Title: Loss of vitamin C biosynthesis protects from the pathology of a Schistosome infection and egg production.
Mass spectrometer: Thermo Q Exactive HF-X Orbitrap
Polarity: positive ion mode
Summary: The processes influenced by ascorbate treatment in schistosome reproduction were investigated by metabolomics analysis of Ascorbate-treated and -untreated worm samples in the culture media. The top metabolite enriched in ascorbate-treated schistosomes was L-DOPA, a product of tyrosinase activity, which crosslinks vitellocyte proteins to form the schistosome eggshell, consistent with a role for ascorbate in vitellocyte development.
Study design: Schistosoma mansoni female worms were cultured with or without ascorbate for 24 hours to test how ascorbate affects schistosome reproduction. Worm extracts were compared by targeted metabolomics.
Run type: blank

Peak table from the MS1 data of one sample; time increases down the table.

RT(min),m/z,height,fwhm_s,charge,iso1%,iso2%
4.75,178.035,4.4e4,12,-,-,-
4.75,138.049,4.2e4,24,-,-,-
4.77,104.107,7.2e5,24,-,-,-
4.77,87.092,1.6e5,27,-,-,-
4.77,152.047,8.6e4,17,-,-,-
4.77,176.875,7.5e4,7,-,-,-
4.77,148.096,6.0e4,16,-,-,-
4.77,146.925,5.7e4,14,-,-,-
4.77,76.076,5.1e4,17,-,-,-
4.77,108.057,4.3e4,15,-,-,-
4.77,72.081,4.2e4,9,-,-,-
4.77,180.978,4.2e4,14,-,-,-
4.77,241.154,4.0e4,10,-,-,-
4.77,81.988,3.7e4,24,-,-,-
4.79,128.953,7.6e5,19,-,-,-
4.79,218.138,1.4e5,10,-,-,-
4.79,202.969,8.8e4,8,-,-,-
4.79,186.995,7.6e4,13,-,-,-
4.79,199.039,6.7e4,13,-,-,-
4.79,143.117,6.2e4,9,-,-,-
4.79,154.044,5.2e4,17,-,-,-
4.79,266.865,4.5e4,29,-,-,-
4.79,115.094,4.3e4,7,-,-,-
4.79,212.152,3.5e4,20,-,-,-
4.80,120.966,1.7e5,30,-,-,-
4.80,118.065,1.3e5,7,-,-,-
4.80,260.160,1.0e5,9,-,-,-
4.94,210.049,2.5e5,13,-,-,-
4.94,159.076,6.0e4,7,-,-,-
4.94,132.121,5.6e4,27,-,-,-
4.94,98.071,5.0e4,5,-,-,-
4.94,224.062,4.9e4,17,-,-,-
4.94,624.235,4.0e4,6,-,-,-
4.96,699.253,5.8e4,17,-,-,-
4.98,121.084,9.2e5,10,-,-,-
4.98,118.065,5.8e5,12,1,8,-
4.98,107.049,1.6e5,12,-,-,-
4.98,252.170,1.3e5,14,-,-,-
4.98,226.023,1.3e5,9,-,-,-
4.98,120.083,1.3e5,10,-,-,-
4.98,131.049,1.2e5,12,-,-,-
4.98,149.059,9.8e4,8,-,-,-
4.98,207.112,9.6e4,12,-,-,-
4.98,144.101,8.2e4,10,-,-,-
4.98,120.089,5.9e4,5,-,-,-
4.98,105.070,4.1e4,15,-,-,-
4.98,215.102,3.6e4,23,-,-,-
4.98,120.085,3.5e4,6,-,-,-
4.98,227.102,3.4e4,15,-,-,-
5.00,100.112,1.0e5,16,-,-,-
5.00,120.105,9.4e4,9,-,-,-
5.00,120.084,9.1e4,5,-,-,-
5.00,258.169,8.2e4,8,-,-,-
5.00,148.993,8.1e4,12,-,-,-
5.00,319.053,5.0e4,13,-,-,-
5.00,148.075,4.6e4,5,-,-,-
5.00,149.071,4.5e4,13,-,-,-
5.00,202.180,4.5e4,10,-,-,-
5.02,144.080,1.9e5,10,-,-,-
5.02,114.073,8.2e4,13,-,-,-
5.02,224.891,8.0e4,10,-,-,-
5.02,262.110,6.7e4,10,-,-,-
5.02,139.987,6.3e4,10,-,-,-
5.02,77.882,3.7e4,15,-,-,-
5.02,315.017,3.4e4,14,-,-,-
5.04,194.117,7.5e5,9,1,12,-
5.04,127.123,6.5e5,6,-,-,-
5.04,247.166,5.8e5,10,-,-,-
5.04,129.102,5.4e5,10,-,-,-
5.04,186.123,3.2e5,9,-,-,-
5.04,123.940,3.1e5,12,-,-,-
5.04,97.076,3.0e5,17,-,-,-
5.04,139.914,2.4e5,13,-,-,-
5.04,154.005,2.1e5,7,-,-,-
5.04,293.894,1.7e5,8,-,-,-
5.04,132.099,1.5e5,6,-,-,-
5.04,214.085,1.5e5,7,-,-,-
5.04,162.112,1.5e5,7,-,-,-
5.04,225.029,1.4e5,9,-,-,-
5.04,208.169,1.4e5,7,-,-,-
5.04,309.869,1.4e5,10,-,-,-
5.04,246.206,1.3e5,13,-,-,-
5.04,246.144,1.1e5,10,-,-,-
5.04,192.944,1.1e5,9,-,-,-
5.04,224.127,1.1e5,8,-,-,-
5.04,148.096,1.1e5,7,-,-,-
5.04,277.921,1.0e5,8,-,-,-
5.04,160.096,1.0e5,7,-,-,-
5.04,262.200,9.2e4,10,-,-,-
5.04,180.108,7.0e4,8,-,-,-
5.04,132.096,6.6e4,15,-,-,-
5.04,185.021,6.5e4,8,-,-,-
5.04,157.097,6.0e4,27,-,-,-
5.04,164.066,5.7e4,20,-,-,-
5.04,172.116,5.5e4,10,-,-,-
5.04,335.027,5.4e4,15,-,-,-
5.04,93.070,5.4e4,9,-,-,-
5.04,118.093,4.4e4,7,-,-,-
5.04,84.057,4.2e4,14,-,-,-
5.04,122.087,4.1e4,12,-,-,-
5.04,202.994,3.9e4,8,-,-,-
5.04,175.107,3.9e4,16,-,-,-
5.06,107.966,4.9e5,13,-,-,-
5.06,209.051,9.5e4,10,-,-,-
5.06,479.824,7.4e4,9,-,-,-
5.06,145.097,7.1e4,12,-,-,-
5.06,98.071,4.9e4,12,-,-,-
5.06,391.283,3.8e4,16,-,-,-
5.08,184.003,1.0e5,9,-,-,-
5.08,721.504,9.3e4,15,1,70,-
5.08,394.846,8.9e4,10,-,-,-
5.08,112.075,6.7e4,9,-,-,-
5.08,110.060,5.1e4,41,-,-,-
5.08,137.070,5.1e4,13,-,-,-
5.08,463.850,4.9e4,9,-,-,-
5.08,123.091,4.7e4,6,-,-,-
5.08,77.825,3.6e4,14,-,-,-
5.08,410.820,3.3e4,6,-,-,-
5.10,208.918,1.5e5,13,-,-,-
5.10,378.872,1.0e5,9,-,-,-
5.10,420.004,7.6e4,8,-,-,-
5.10,502.371,7.0e4,22,-,-,-
5.10,168.025,6.5e4,15,-,-,-
5.10,119.083,4.8e4,17,-,-,-
5.10,121.064,3.9e4,20,-,-,-
5.11,362.898,4.4e4,6,-,-,-
5.13,101.107,5.9e4,16,-,-,-
5.13,309.125,4.3e4,15,-,-,-
5.15,305.123,3.1e5,13,-,-,-
5.15,127.072,5.1e4,13,-,-,-
5.17,176.139,9.2e5,14,-,-,-
5.17,220.117,8.8e4,14,-,-,-
5.17,247.003,8.4e4,10,-,-,-
5.17,368.046,6.4e4,10,-,-,-
5.17,98.060,5.9e4,28,-,-,-
5.17,272.160,4.6e4,8,-,-,-
5.19,208.990,4.0e5,45,-,-,-
5.19,198.087,3.3e5,10,-,-,-
5.19,120.966,2.1e5,14,-,-,-
5.19,132.073,1.8e5,8,-,-,-
5.19,156.113,7.7e4,13,-,-,-
5.19,72.081,7.1e4,17,-,-,-
5.19,131.081,5.5e4,25,-,-,-
5.19,179.054,5.0e4,8,-,-,-
5.19,207.081,4.0e4,8,-,-,-
5.19,89.079,3.6e4,5,-,-,-
5.19,81.070,3.4e4,26,-,-,-
5.21,140.002,4.0e5,35,-,-,-
5.21,128.953,3.3e5,10,-,-,-
5.21,144.927,3.1e5,9,-,-,-
5.21,132.130,2.1e5,8,-,-,-
5.21,222.004,1.9e5,18,-,-,-
5.21,160.901,1.7e5,10,-,-,-
5.21,205.118,9.2e4,7,-,-,-
5.21,120.065,8.6e4,8,-,-,-
5.21,158.012,8.4e4,15,-,-,-
5.21,76.076,8.3e4,23,-,-,-
5.21,306.127,6.7e4,12,-,-,-
5.21,458.345,6.3e4,12,-,-,-
5.21,132.065,5.9e4,28,-,-,-
5.21,167.081,5.2e4,26,-,-,-
5.21,120.102,4.1e4,16,-,-,-
5.21,160.060,4.1e4,9,-,-,-
5.21,403.178,4.0e4,10,-,-,-
5.21,130.097,4.0e4,9,-,-,-
5.23,176.065,3.1e5,10,-,-,-
5.23,102.034,1.3e5,6,-,-,-
5.23,293.077,1.1e5,8,-,-,-
5.23,382.043,8.3e4,16,-,-,-
5.23,138.066,8.1e4,6,-,-,-
5.23,149.071,4.2e4,6,-,-,-
5.25,429.087,2.3e5,28,1,34,-
5.25,192.039,1.6e5,14,-,-,-
5.25,197.000,1.1e5,7,-,-,-
5.25,132.113,9.3e4,7,-,-,-
5.25,132.112,7.8e4,14,-,-,-
5.25,196.003,6.4e4,22,-,-,-
5.25,251.054,6.3e4,10,-,-,-
5.25,180.978,5.6e4,13,-,-,-
5.25,107.060,4.6e4,25,-,-,-
5.25,207.078,3.8e4,15,-,-,-
5.27,166.051,3.6e5,29,-,-,-
5.27,255.118,1.7e5,13,-,-,-
5.27,206.027,9.9e4,10,-,-,-
5.27,404.176,6.7e4,21,-,-,-
5.27,185.091,6.0e4,12,-,-,-
5.27,178.035,4.1e4,18,-,-,-
5.27,175.089,4.0e4,10,-,-,-
5.27,136.112,4.0e4,8,-,-,-
5.27,364.150,3.9e4,5,-,-,-
5.29,105.042,7.5e5,9,-,-,-
5.29,222.054,6.7e5,15,-,-,-
5.29,140.068,5.9e5,6,-,-,-
5.29,156.042,4.9e5,10,-,-,-
5.29,127.123,3.9e5,10,-,-,-
5.29,78.956,2.7e5,13,-,-,-
5.29,173.128,2.1e5,6,-,-,-
5.29,118.063,1.9e5,10,-,-,-
5.29,136.940,1.7e5,7,-,-,-
5.29,177.134,1.2e5,12,-,-,-
5.29,73.076,9.9e4,30,-,-,-
5.29,81.988,8.8e4,8,-,-,-
5.29,369.121,8.4e4,32,-,-,-
5.29,698.252,7.5e4,17,-,-,-
5.29,133.098,7.5e4,6,-,-,-
5.29,158.040,6.4e4,8,-,-,-
5.29,236.037,6.0e4,8,-,-,-
5.29,118.096,5.9e4,12,-,-,-
5.31,146.018,1.1e5,8,-,-,-
5.31,186.995,9.0e4,23,-,-,-
5.33,250.050,7.2e5,25,-,-,-
5.33,132.130,2.0e5,15,-,-,-
5.33,135.002,1.4e5,8,-,-,-
5.33,291.085,8.3e4,14,-,-,-
5.33,83.074,5.4e4,15,-,-,-
5.35,170.128,1.5e5,12,-,-,-
5.36,204.123,4.9e5,9,-,-,-
5.36,167.048,4.3e5,33,-,-,-
5.36,132.105,4.2e5,23,-,-,-
5.36,124.087,3.6e5,11,-,-,-
5.36,111.055,1.7e5,12,-,-,-
5.36,148.096,1.4e5,15,-,-,-
5.36,155.081,1.1e5,8,-,-,-
5.36,150.976,7.8e4,6,-,-,-
5.36,77.871,7.6e4,6,-,-,-
5.36,119.083,6.6e4,10,-,-,-
5.36,89.079,5.3e4,6,-,-,-
5.36,199.107,5.0e4,17,-,-,-
5.38,740.762,1.7e5,10,-,-,-
5.38,175.107,1.3e5,11,-,-,-
5.38,242.958,1.0e5,9,-,-,-
5.38,113.071,9.4e4,19,-,-,-
5.38,309.912,8.3e4,9,-,-,-
5.38,158.930,5.9e4,8,-,-,-
5.38,195.123,5.6e4,13,-,-,-
5.40,271.143,2.2e5,14,-,-,-
5.40,277.961,2.0e5,13,-,-,-
5.40,132.099,1.9e5,8,-,-,-
5.40,276.900,1.7e5,6,-,-,-
5.40,368.041,1.4e5,10,-,-,-
5.40,154.083,1.3e5,13,-,-,-
5.40,371.203,1.2e5,9,-,-,-
5.40,219.028,6.9e4,9,-,-,-
5.40,82.065,5.7e4,22,-,-,-
5.42,290.876,7.7e5,11,-,-,-
5.42,171.112,6.2e5,18,-,-,-
5.42,181.985,3.9e5,15,-,-,-
5.42,510.842,3.7e5,13,-,-,-
5.42,144.982,2.9e5,16,-,-,-
5.42,132.074,2.3e5,8,-,-,-
5.42,370.881,2.3e5,9,-,-,-
5.42,214.098,2.0e5,13,-,-,-
5.42,306.850,2.0e5,11,-,-,-
5.42,212.037,1.9e5,8,-,-,-
5.42,352.046,1.7e5,13,-,-,-
5.42,644.785,1.7e5,10,-,-,-
5.42,395.930,1.7e5,11,-,-,-
5.42,638.768,1.4e5,10,-,-,-
5.42,135.027,1.1e5,9,-,-,-
5.42,155.154,9.2e4,16,-,-,-
5.42,132.093,8.8e4,22,-,-,-
5.42,141.065,8.8e4,16,-,-,-
5.42,506.820,8.8e4,6,-,-,-
5.42,292.874,8.7e4,7,-,-,-
5.42,742.759,7.8e4,9,-,-,-
5.42,385.997,7.5e4,9,-,-,-
5.42,132.110,7.4e4,23,-,-,-
5.42,70.066,7.0e4,20,-,-,-
5.42,212.113,6.8e4,8,-,-,-
5.42,372.876,6.5e4,10,-,-,-
5.42,105.074,6.3e4,8,-,-,-
5.42,83.046,6.0e4,14,-,-,-
5.42,87.044,5.9e4,20,-,-,-
5.44,746.781,1.0e5,8,-,-,-
5.44,294.154,9.9e4,9,-,-,-
5.44,214.104,9.6e4,15,-,-,-
5.46,392.872,4.4e5,13,-,-,-
5.46,166.107,1.7e5,13,-,-,-
5.46,472.873,1.6e5,13,-,-,-
5.46,724.787,1.5e5,10,-,-,-
5.46,146.059,1.5e5,7,-,-,-
5.46,87.026,1.5e5,9,-,-,-
5.46,756.737,1.2e5,8,-,-,-
5.46,140.003,1.2e5,8,-,-,-
5.46,778.729,1.2e5,9,-,-,-
5.46,201.087,1.1e5,8,-,-,-
5.46,646.782,1.0e5,6,-,-,-
5.46,88.021,8.3e4,36,-,-,-
5.46,253.973,8.3e4,8,-,-,-
5.48,376.898,2.7e5,13,-,-,-
5.48,488.849,2.6e5,13,-,-,-
5.48,628.812,2.0e5,9,-,-,-
5.48,240.961,1.8e5,10,-,-,-
5.48,386.855,1.8e5,13,-,-,-
5.48,606.817,1.6e5,10,-,-,-
5.48,494.868,1.5e5,11,-,-,-
5.48,150.055,1.4e5,6,-,-,-
5.48,132.106,1.3e5,13,-,-,-
5.48,150.092,1.2e5,7,-,-,-
5.48,368.020,1.1e5,13,-,-,-
5.48,197.959,1.1e5,10,-,-,-
5.48,114.055,1.1e5,33,-,-,-
5.48,334.965,1.0e5,10,-,-,-
5.48,134.106,8.8e4,9,-,-,-
5.48,158.931,7.8e4,6,-,-,-
5.48,143.081,6.7e4,9,-,-,-
5.50,104.053,6.7e5,14,-,-,-
5.50,216.995,4.4e5,14,-,-,-
5.50,201.017,4.3e5,14,-,-,-
5.50,172.907,4.3e5,13,-,-,-
5.50,227.036,4.1e5,6,-,-,-
5.50,288.983,3.6e5,10,-,-,-
5.50,273.005,3.2e5,10,-,-,-
5.50,212.101,3.0e5,11,-,-,-
5.50,293.938,2.9e5,11,-,-,-
5.50,94.045,2.7e5,16,-,-,-
5.50,212.100,2.7e5,10,-,-,-
5.50,206.100,2.6e5,7,-,-,-
5.50,408.846,2.6e5,13,-,-,-
5.50,526.815,2.5e5,11,-,-,-
5.50,236.947,2.5e5,11,-,-,-
5.50,244.063,2.2e5,6,-,-,-
5.50,504.823,2.1e5,11,-,-,-
5.50,132.105,2.0e5,6,-,-,-
5.50,80.049,2.0e5,32,-,-,-
5.50,252.921,2.0e5,6,-,-,-
5.50,270.147,1.9e5,11,-,-,-
5.50,131.048,1.9e5,10,-,-,-
5.50,172.040,1.8e5,6,-,-,-
5.50,354.904,1.7e5,10,-,-,-
5.50,150.062,1.6e5,8,-,-,-
5.50,384.015,1.2e5,10,-,-,-
5.50,260.924,1.2e5,9,-,-,-
5.50,247.965,1.1e5,9,-,-,-
5.50,630.971,9.7e4,5,-,-,-
5.50,197.000,9.1e4,8,-,-,-
5.50,235.080,8.2e4,9,-,-,-
5.50,312.983,7.1e4,8,-,-,-
5.50,150.054,6.6e4,6,-,-,-
5.50,150.025,6.4e4,6,-,-,-
5.52,231.991,1.6e5,11,-,-,-
5.52,593.002,1.4e5,6,-,-,-
5.54,160.042,6.7e5,7,-,-,-
5.54,258.021,6.0e5,10,-,-,-
5.54,379.057,5.8e5,10,-,-,-
5.54,242.044,4.4e5,10,-,-,-
5.54,391.071,3.3e5,9,-,-,-
5.54,513.000,2.8e5,10,-,-,-
5.54,375.097,2.7e5,6,-,-,-
5.54,417.012,2.6e5,10,-,-,-
5.54,497.026,2.4e5,8,-,-,-
5.54,335.105,2.4e5,6,-,-,-
5.54,401.039,2.0e5,6,-,-,-
5.54,379.044,2.0e5,7,-,-,-
5.54,118.065,2.0e5,6,-,-,-
5.54,114.037,1.8e5,8,-,-,-
5.54,168.068,1.3e5,10,-,-,-
5.54,528.975,1.1e5,7,-,-,-
5.55,370.200,6.1e5,14,-,-,-
5.55,138.054,4.1e5,8,-,-,-
5.55,402.179,2.5e5,5,-,-,-
5.55,447.115,1.6e5,11,-,-,-
5.55,144.065,1.3e5,15,-,-,-
5.55,295.102,1.2e5,15,-,-,-
5.55,137.046,7.1e4,14,-,-,-
5.57,395.031,2.7e5,9,-,-,-
5.59,241.112,7.9e5,6,-,-,-
5.59,617.155,5.3e5,8,-,-,-
5.59,102.055,2.4e5,19,-,-,-
5.59,102.034,1.4e5,17,-,-,-
5.61,388.156,7.3e5,13,-,-,-
5.61,206.077,5.8e5,11,-,-,-
5.61,199.001,4.8e5,47,-,-,-
5.61,633.129,3.7e5,7,-,-,-
5.61,268.103,3.3e5,15,-,-,-
5.61,199.039,1.9e5,14,-,-,-
5.63,521.167,7.5e5,9,-,-,-
5.63,225.419,7.3e5,11,-,-,-
5.63,543.112,5.4e5,10,-,-,-
5.63,104.992,5.4e5,7,-,-,-
5.63,302.101,4.8e5,11,-,-,-
5.63,183.061,3.3e5,6,-,-,-
5.63,189.073,2.7e5,16,-,-,-
5.63,162.112,2.6e5,3,-,-,-
5.63,123.055,2.5e5,60,-,-,-
5.63,240.039,2.1e5,7,-,-,-
5.65,462.145,7.9e5,12,-,-,-
5.65,225.416,4.3e5,14,-,-,-
5.65,240.082,3.8e5,12,-,-,-
5.65,238.135,3.6e5,11,-,-,-
5.65,443.194,2.9e5,20,-,-,-
5.65,537.141,2.8e5,7,-,-,-
5.67,283.069,9.1e5,14,-,-,-
5.67,533.123,8.2e5,8,-,-,-
5.67,371.100,5.8e5,56,-,-,-
5.67,318.078,5.7e5,10,-,-,-
5.67,759.265,5.6e5,10,-,-,-
5.67,535.117,4.6e5,5,-,-,-
5.67,242.185,2.2e5,15,-,-,-
5.67,313.142,2.0e5,14,-,-,-
